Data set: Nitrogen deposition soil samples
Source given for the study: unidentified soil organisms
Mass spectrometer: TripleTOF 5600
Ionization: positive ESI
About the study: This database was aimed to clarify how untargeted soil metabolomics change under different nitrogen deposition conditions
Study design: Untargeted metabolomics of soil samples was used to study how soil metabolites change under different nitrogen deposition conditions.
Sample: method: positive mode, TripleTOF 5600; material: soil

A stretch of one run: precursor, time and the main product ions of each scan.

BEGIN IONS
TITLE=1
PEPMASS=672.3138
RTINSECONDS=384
69.036 701
83.049 40
87.044 41
133.061 150
155.074 999
173.075 172
178.057 232
191.092 120
241.103 608
259.116 350
654.414 445
END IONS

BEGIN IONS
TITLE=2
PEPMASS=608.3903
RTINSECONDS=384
117.068 91
135.116 130
142.115 67
171.083 73
175.083 222
243.213 174
261.213 135
261.227 90
278.246 999
355.116 53
END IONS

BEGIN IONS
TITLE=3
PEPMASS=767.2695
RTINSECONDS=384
367.122 470
370.130 59
395.176 366
395.195 137
456.246 33
559.206 145
681.171 80
693.197 81
707.245 41
711.197 184
735.239 166
749.408 84
750.443 126
767.265 999
END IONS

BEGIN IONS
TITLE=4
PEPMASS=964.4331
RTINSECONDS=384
69.035 32
155.069 133
241.106 114
327.140 84
345.151 18
413.176 50
431.194 32
499.222 62
517.225 29
585.259 17
585.272 19
757.310 25
947.418 38
964.435 999
END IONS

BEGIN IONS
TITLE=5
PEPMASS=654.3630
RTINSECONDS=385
147.082 221
160.111 309
163.073 242
212.104 346
498.262 159
594.302 232
600.337 505
601.370 369
618.327 335
618.351 433
619.399 158
636.341 999
636.385 200
654.371 828
END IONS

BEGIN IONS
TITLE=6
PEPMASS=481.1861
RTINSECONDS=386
107.045 27
277.221 58
328.063 269
343.082 999
481.192 296
END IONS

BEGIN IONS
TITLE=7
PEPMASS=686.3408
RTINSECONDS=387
167.118 35
296.262 62
308.190 111
314.270 104
357.056 51
415.209 37
624.366 270
633.323 45
640.319 592
640.344 569
641.353 91
668.424 93
669.477 47
686.340 999
END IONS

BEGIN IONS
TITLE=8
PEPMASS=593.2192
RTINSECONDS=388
83.050 759
97.035 273
101.058 418
101.066 139
249.040 219
355.086 785
409.127 561
576.250 999
END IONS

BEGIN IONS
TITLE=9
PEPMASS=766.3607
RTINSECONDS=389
163.081 373
191.145 135
259.107 157
350.246 273
380.215 759
419.282 100
497.171 217
693.195 128
731.483 527
734.255 264
734.274 132
748.277 999
748.301 399
766.361 404
END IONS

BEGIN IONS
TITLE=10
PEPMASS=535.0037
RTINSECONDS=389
80.051 26
107.049 18
133.067 60
145.064 48
161.062 22
163.076 110
181.093 58
221.008 17
267.969 38
280.034 53
293.123 30
490.978 134
518.235 26
535.007 999
END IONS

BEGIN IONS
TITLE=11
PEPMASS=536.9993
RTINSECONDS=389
134.070 8
147.064 61
148.065 13
269.972 24
281.054 152
282.051 182
341.021 53
416.045 30
477.955 32
477.973 32
492.994 96
536.996 999
END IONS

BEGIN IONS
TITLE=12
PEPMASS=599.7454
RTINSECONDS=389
55.057 181
83.050 999
97.030 153
101.060 178
139.009 140
227.092 609
281.072 149
309.063 111
327.140 474
336.100 176
425.119 282
499.669 513
500.161 124
529.190 273
END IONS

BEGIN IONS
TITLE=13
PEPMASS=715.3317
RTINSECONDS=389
69.035 471
87.043 58
155.072 999
173.086 163
227.104 37
241.105 347
259.123 319
327.143 312
345.152 69
419.135 152
431.180 618
517.229 113
715.326 365
END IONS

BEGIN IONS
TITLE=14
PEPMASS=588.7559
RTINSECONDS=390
83.049 999
84.056 92
97.030 68
101.058 168
109.031 151
127.039 283
209.077 276
227.091 847
245.102 417
309.147 107
327.145 480
453.170 292
471.199 99
489.195 135
END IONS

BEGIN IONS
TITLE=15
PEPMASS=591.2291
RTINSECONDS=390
83.050 809
209.076 386
227.095 447
237.098 176
245.102 203
278.245 191
309.090 161
327.143 647
349.113 398
409.133 999
409.151 169
410.131 215
574.279 146
591.227 779
END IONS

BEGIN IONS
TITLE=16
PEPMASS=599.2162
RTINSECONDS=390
83.050 428
97.028 136
227.091 257
253.076 115
327.147 167
336.096 165
343.073 107
365.091 95
399.112 307
425.114 203
499.156 385
525.173 102
529.172 99
599.216 999
END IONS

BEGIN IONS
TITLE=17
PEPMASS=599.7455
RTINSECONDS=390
83.051 999
97.029 202
101.060 136
139.007 140
194.996 208
227.093 646
327.146 418
336.098 152
399.107 251
411.127 282
425.116 164
499.670 414
511.186 135
529.186 152
END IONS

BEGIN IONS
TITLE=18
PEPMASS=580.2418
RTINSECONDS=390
83.049 999
97.029 172
101.060 206
127.041 196
145.063 115
209.083 229
227.092 748
245.104 383
246.105 174
327.142 458
367.139 122
471.190 241
489.178 316
552.367 75
END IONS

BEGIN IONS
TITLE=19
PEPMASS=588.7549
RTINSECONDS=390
55.056 112
81.040 128
83.050 999
97.026 130
101.060 209
109.035 49
127.038 202
209.081 137
210.087 110
227.090 896
228.092 257
245.104 562
327.145 562
546.150 88
END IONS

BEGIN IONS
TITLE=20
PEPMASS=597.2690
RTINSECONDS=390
55.057 121
83.050 999
101.060 180
127.038 89
209.080 171
227.091 777
245.101 728
309.133 172
327.142 836
328.148 101
471.186 136
489.195 369
507.207 77
571.228 86
END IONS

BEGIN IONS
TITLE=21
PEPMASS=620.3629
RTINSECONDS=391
185.165 87
186.130 58
189.117 58
196.113 119
232.136 32
258.147 999
346.204 197
530.289 244
548.304 671
575.415 356
603.304 156
603.343 702
603.392 521
603.425 52
END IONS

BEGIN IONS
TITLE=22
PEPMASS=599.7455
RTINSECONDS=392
55.058 143
83.050 999
97.029 131
101.059 148
139.006 93
227.093 562
325.054 114
327.144 513
336.106 94
425.111 280
426.116 168
436.152 139
499.665 392
593.198 118
END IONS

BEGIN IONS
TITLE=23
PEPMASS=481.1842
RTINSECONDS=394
71.048 21
328.059 210
343.081 999
463.317 26
481.185 402
END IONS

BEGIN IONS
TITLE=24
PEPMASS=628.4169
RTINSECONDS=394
199.076 49
213.157 101
258.170 83
286.155 175
297.261 89
316.229 46
334.231 126
335.163 126
498.308 77
526.225 40
611.388 999
END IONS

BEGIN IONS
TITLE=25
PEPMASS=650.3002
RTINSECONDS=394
69.034 481
129.054 47
145.030 33
155.070 999
177.054 129
215.101 122
321.128 198
327.138 300
335.222 152
336.257 304
535.276 128
553.328 65
603.257 204
END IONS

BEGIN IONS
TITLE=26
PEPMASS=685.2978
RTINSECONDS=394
137.059 167
331.079 208
344.110 247
356.064 162
409.190 193
430.091 158
434.110 159
449.139 182
466.139 308
481.162 999
583.227 322
583.252 138
667.423 517
667.449 148
END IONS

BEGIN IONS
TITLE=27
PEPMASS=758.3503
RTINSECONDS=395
69.035 279
87.048 22
155.071 999
173.076 63
173.084 190
229.115 73
241.104 262
259.121 252
327.150 261
346.158 45
395.119 287
499.212 54
585.265 117
687.465 189
END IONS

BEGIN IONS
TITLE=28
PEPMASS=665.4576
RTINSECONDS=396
262.230 180
370.269 107
395.184 496
449.313 999
548.390 520
647.423 282
647.434 705
665.462 143
END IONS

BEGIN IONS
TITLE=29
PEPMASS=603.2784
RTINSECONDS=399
85.065 75
149.060 237
177.057 81
181.095 110
191.069 365
209.079 999
293.132 383
293.150 105
309.129 624
399.151 122
557.294 96
557.329 145
568.382 195
585.284 148
END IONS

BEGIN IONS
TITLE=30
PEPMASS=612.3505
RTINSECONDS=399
107.051 216
133.063 185
147.079 210
163.076 456
177.087 131
181.084 297
223.130 460
264.242 120
316.226 220
317.217 352
343.167 229
355.074 186
571.289 999
612.341 367
END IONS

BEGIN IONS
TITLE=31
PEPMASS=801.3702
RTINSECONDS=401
69.035 753
105.057 72
155.071 999
173.082 183
191.087 49
241.106 353
241.118 163
251.095 167
259.126 170
327.140 508
345.155 847
431.181 291
449.197 298
689.289 276
END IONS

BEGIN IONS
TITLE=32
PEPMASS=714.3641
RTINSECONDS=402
107.051 571
117.093 249
133.067 632
145.060 610
163.077 999
193.094 512
203.108 197
207.093 199
221.108 547
251.112 364
281.108 309
417.251 282
697.331 243
697.450 243
END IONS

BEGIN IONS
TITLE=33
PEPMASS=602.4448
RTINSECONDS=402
45.037 55
89.062 205
133.085 330
137.132 64
177.112 145
305.172 190
316.232 145
334.230 622
602.440 999
END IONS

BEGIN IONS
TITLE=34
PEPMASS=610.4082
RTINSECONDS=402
95.086 57
114.091 63
133.099 113
221.082 73
221.094 131
263.241 427
266.992 256
279.249 98
280.265 999
281.051 197
317.230 105
318.239 70
355.078 333
575.386 141
END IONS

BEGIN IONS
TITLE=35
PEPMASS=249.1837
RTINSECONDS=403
57.073 153
59.053 44
91.056 28
107.049 30
137.058 406
193.119 999
END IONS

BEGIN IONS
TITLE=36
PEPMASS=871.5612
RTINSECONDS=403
353.181 135
368.259 196
382.281 317
490.300 133
495.346 334
558.374 397
559.379 496
609.395 178
623.397 90
623.424 210
710.481 208
710.505 192
722.438 97
722.485 999
END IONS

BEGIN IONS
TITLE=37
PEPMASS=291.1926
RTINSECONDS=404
67.055 20
81.072 22
121.036 55
149.025 61
260.083 161
291.190 999
END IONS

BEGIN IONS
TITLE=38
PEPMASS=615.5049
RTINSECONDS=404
242.244 25
317.222 72
318.243 999
318.288 96
318.309 118
319.246 76
320.252 228
426.262 22
574.290 51
END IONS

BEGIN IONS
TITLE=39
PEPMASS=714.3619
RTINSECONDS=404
107.049 134
133.068 124
159.083 82
163.076 289
219.102 64
251.114 69
269.119 133
295.135 75
321.135 78
323.133 78
325.147 117
651.259 83
679.329 113
714.365 999
END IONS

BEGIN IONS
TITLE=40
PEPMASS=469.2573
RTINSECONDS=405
93.067 119
133.064 426
147.119 299
161.097 156
163.075 157
171.072 323
177.047 615
203.101 615
217.161 363
221.117 412
221.124 92
280.268 413
451.201 393
469.262 999
END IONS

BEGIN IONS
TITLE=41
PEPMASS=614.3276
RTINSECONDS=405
80.052 78
107.051 38
123.118 30
223.081 27
223.143 55
225.141 55
316.226 113
317.237 98
318.239 999
319.243 823
319.305 49
337.222 67
339.151 51
523.265 21
END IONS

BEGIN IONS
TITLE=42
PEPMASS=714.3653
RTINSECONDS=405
133.067 252
145.065 300
147.084 253
163.074 424
177.074 222
203.106 268
289.121 213
307.136 348
419.289 171
513.231 189
697.355 165
697.443 221
714.355 999
714.375 776
END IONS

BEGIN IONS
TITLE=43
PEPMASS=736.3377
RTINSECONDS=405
69.035 472
155.069 999
173.083 146
215.092 163
241.112 280
316.220 148
318.237 397
318.252 248
338.146 205
345.152 155
421.200 114
439.282 175
719.247 597
719.355 298
END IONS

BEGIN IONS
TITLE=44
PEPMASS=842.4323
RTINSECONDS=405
280.273 295
321.114 190
323.133 238
351.125 132
451.147 225
483.185 155
547.253 165
585.244 999
687.308 555
687.340 277
705.301 187
789.288 149
806.464 150
842.431 406
END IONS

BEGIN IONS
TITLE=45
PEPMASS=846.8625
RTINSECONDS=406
69.038 857
156.071 215
327.145 311
844.377 999
846.851 500
END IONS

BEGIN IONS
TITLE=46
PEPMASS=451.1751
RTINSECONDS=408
119.086 94
133.063 155
147.084 60
201.093 425
203.108 357
219.104 73
233.064 140
233.084 559
261.072 119
321.257 88
365.142 94
433.156 102
433.178 153
451.177 999
END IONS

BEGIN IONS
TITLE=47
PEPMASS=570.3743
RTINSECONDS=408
121.068 40
145.065 330
161.096 832
167.082 94
181.082 98
203.109 727
221.116 999
238.143 282
277.167 182
277.179 665
294.203 94
294.221 251
570.373 262
END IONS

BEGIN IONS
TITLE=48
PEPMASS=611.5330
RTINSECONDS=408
95.087 47
147.115 58
163.075 61
179.137 48
210.185 69
245.221 113
245.237 56
263.239 330
279.238 100
280.268 999
281.261 291
316.226 446
318.239 426
356.070 90
END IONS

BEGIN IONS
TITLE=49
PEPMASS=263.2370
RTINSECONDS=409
67.055 999
77.039 407
79.054 461
81.070 864
91.053 477
93.071 572
95.085 848
99.081 259
109.101 656
119.085 344
123.117 247
135.115 259
147.117 405
245.224 262
END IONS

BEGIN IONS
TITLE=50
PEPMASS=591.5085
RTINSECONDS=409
81.071 39
95.087 38
109.101 26
149.136 23
237.187 20
243.213 41
251.236 32
261.224 41
277.219 75
279.231 564
294.242 127
296.257 999
END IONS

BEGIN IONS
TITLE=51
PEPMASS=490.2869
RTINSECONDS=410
109.101 44
116.965 309
179.071 57
187.152 29
195.036 999
318.211 151
437.335 88
END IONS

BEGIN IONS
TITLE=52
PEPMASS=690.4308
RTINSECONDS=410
296.245 196
318.238 493
320.251 87
320.266 262
393.232 65
393.253 97
395.153 32
395.176 999
395.201 193
690.433 214
END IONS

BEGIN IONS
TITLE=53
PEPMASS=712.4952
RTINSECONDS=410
119.088 91
215.101 82
366.241 107
397.159 83
415.242 99
469.344 121
497.332 93
551.395 131
596.405 153
596.415 68
667.478 270
677.446 254
695.453 864
695.479 999
END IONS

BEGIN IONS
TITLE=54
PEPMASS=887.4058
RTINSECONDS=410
155.069 723
219.153 307
247.142 627
259.121 375
273.193 342
301.193 539
327.143 698
345.158 529
465.280 223
493.289 632
592.356 252
739.419 669
838.490 375
887.396 999
END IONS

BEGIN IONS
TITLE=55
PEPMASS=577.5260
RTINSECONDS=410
81.066 132
95.088 72
149.024 90
245.217 38
245.230 230
263.231 159
264.242 239
280.267 999
281.261 226
296.271 126
END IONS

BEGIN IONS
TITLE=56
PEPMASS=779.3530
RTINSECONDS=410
69.036 476
155.071 999
173.078 252
215.086 281
245.238 142
259.123 130
263.238 262
280.271 269
301.114 420
327.138 328
345.148 187
413.197 164
517.241 183
779.362 253
END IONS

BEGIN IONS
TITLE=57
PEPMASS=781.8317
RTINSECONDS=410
69.035 293
155.070 756
199.076 535
281.258 339
301.118 263
341.114 374
382.161 395
383.099 297
609.225 999
625.230 379
694.172 533
726.206 545
733.264 411
764.281 419
END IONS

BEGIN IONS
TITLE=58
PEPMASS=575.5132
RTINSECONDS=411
123.117 99
135.119 148
159.116 97
179.182 77
245.227 240
261.226 195
263.235 248
278.233 96
278.254 340
279.229 192
280.261 999
296.260 285
318.236 273
540.370 119
END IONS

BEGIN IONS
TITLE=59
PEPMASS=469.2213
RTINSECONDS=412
151.075 307
177.056 89
203.107 87
219.106 140
237.106 208
245.078 95
247.097 85
309.077 143
355.104 76
355.112 255
395.142 362
395.159 188
413.157 398
469.217 999
END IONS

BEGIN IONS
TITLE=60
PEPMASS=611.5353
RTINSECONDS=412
109.106 57
210.183 45
245.225 146
263.239 222
264.238 46
279.236 52
280.265 999
281.264 118
296.262 54
297.255 40
298.270 43
316.223 531
318.240 283
356.067 47
END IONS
